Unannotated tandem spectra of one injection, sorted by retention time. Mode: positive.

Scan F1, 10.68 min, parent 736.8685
mz,Rel. Int.
184.0699,1598
226.9485,10000
264.9307,1968
294.9295,1844
295.9928,1763
360.9536,1803
362.9375,3362
430.9092,5244
447.9018,1803
466.2310,1844
491.3360,2050
566.8694,2050
566.9149,1598
579.4957,2255
603.4043,2747
603.5411,1926
733.5320,4138
734.5372,2458

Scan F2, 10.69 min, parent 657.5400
mz,Rel. Int.
135.0002,2673
211.0916,2673
223.7536,2849
226.9497,4883
283.2561,2559
293.2069,2673
298.9084,2966
369.2153,2791
406.9041,3489
500.4642,4592
500.4930,2966
501.5260,2791
502.5175,2617
518.4945,10000
519.3991,3140
591.5175,3257
592.5192,3662
655.3423,3662

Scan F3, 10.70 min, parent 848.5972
mz,Rel. Int.
184.0694,6637
207.0625,4858
226.9530,3645
344.2452,4205
362.9320,10000
375.1435,3923
382.1914,4953
430.9148,4018
497.3721,4297
583.8751,4205
619.3781,3923
620.3937,3737
641.1472,3550
770.8519,6168
777.5316,3737
780.4849,3832
782.5560,5887
846.5284,5887

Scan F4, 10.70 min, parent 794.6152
mz,Rel. Int.
104.1080,1913
158.9632,2869
184.0716,10000
186.0724,2000
209.0708,1957
226.9485,2000
231.8045,2043
245.0647,1826
270.9727,2043
295.3257,1870
331.2693,2391
362.9217,1913
453.2962,1870
466.4413,1913
522.5355,2217
559.5322,2217
572.4119,2174
625.5304,1913

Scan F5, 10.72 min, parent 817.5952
mz,Rel. Int.
124.0890,3167
157.1017,2981
184.0703,10000
226.9518,9937
241.2653,3479
247.8248,2856
299.0459,3167
312.2202,3044
362.9362,4099
571.8695,2920
583.5531,2856
609.8115,3291
649.9451,3105
757.6606,3105
758.5128,3975
759.5052,3665
814.6253,4348
817.5911,5093

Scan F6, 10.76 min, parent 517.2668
mz,Rel. Int.
106.9603,4260
107.9653,4631
158.9624,10000
195.9090,3982
196.0984,4631
226.9557,7036
236.0940,4167
260.2348,4073
291.8701,4260
360.0774,3982
425.1753,3704
451.2533,3889
455.3949,4722
461.2582,4073
466.0850,4351
489.2704,3889
515.3510,5742
515.4292,4073

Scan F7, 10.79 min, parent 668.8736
mz,Rel. Int.
158.9636,6479
226.9500,5742
312.3148,5186
372.9364,3982
415.0661,4075
430.9168,10000
432.9297,4629
435.2960,3889
458.4527,4907
465.0302,4260
465.2018,4536
498.9092,5000
561.5160,5093
602.5086,8979
626.8956,4075
634.8831,4075
652.6217,4443
665.4581,6294

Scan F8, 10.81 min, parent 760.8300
mz,Rel. Int.
144.0251,3333
158.9645,3000
184.0742,10000
216.0623,2666
226.9484,6445
243.9423,2834
270.9768,2722
291.2897,2556
336.9120,2834
352.8916,3555
354.9145,2778
362.9295,2778
420.8899,2612
447.3204,2612
466.3518,2612
492.2319,2500
498.9105,2834
578.6443,2612

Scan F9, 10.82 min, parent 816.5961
mz,Rel. Int.
158.1495,3101
184.0695,10000
200.9551,3101
270.9834,7441
362.9347,3567
371.0985,4263
469.3202,3489
515.8863,3022
556.8593,3179
612.5610,3411
633.4908,3022
677.5229,3022
686.6653,3643
755.5286,3101
759.5171,4961
760.5384,3179
787.5255,3333
814.6574,3179

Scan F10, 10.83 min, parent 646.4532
mz,Rel. Int.
247.2052,6197
289.2154,8026
291.1670,6619
319.2317,6480
365.2077,8171
379.9162,6480
398.8955,7888
406.6754,6619
411.4059,6197
455.0332,6619
506.4890,6901
510.9121,7323
578.5242,10000
579.4379,6197
587.4224,6757
601.4171,6757
643.5831,7323
644.6772,6197

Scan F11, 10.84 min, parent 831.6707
mz,Rel. Int.
126.0508,3130
144.0630,3469
168.0649,3743
168.0881,3130
172.1216,3945
174.9725,3945
186.0837,3198
190.1640,2925
203.1033,3606
204.0876,10000
226.9493,9658
362.9298,3606
430.9117,6123
488.8750,2993
490.8596,4626
828.6968,4082
829.6392,3877
831.6763,3264

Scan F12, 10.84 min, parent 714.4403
mz,Rel. Int.
218.9189,1616
245.9403,1549
272.2384,1616
279.1503,1414
311.2965,1482
327.1336,1718
371.0366,1818
420.2354,1549
459.8750,1448
461.9161,1482
501.4390,1683
540.5383,1750
555.4324,1448
556.5060,3535
646.4459,10000
647.4421,4006
648.4617,2357
670.2366,1448

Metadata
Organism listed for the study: Bryozoan and Tunicates
Acquired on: maXis
Preparation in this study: Invertebrate extracts analysed by UPLC-MS/MS on a maXis instrument.
Study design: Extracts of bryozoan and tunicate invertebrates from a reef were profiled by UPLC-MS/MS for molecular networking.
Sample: material: invertebrate extract (bryozoan or tunicate); method: UPLC-MS/MS, maXis
Title: Moorea Reef Invertebrate Interactions UPLC MS/MS
Repository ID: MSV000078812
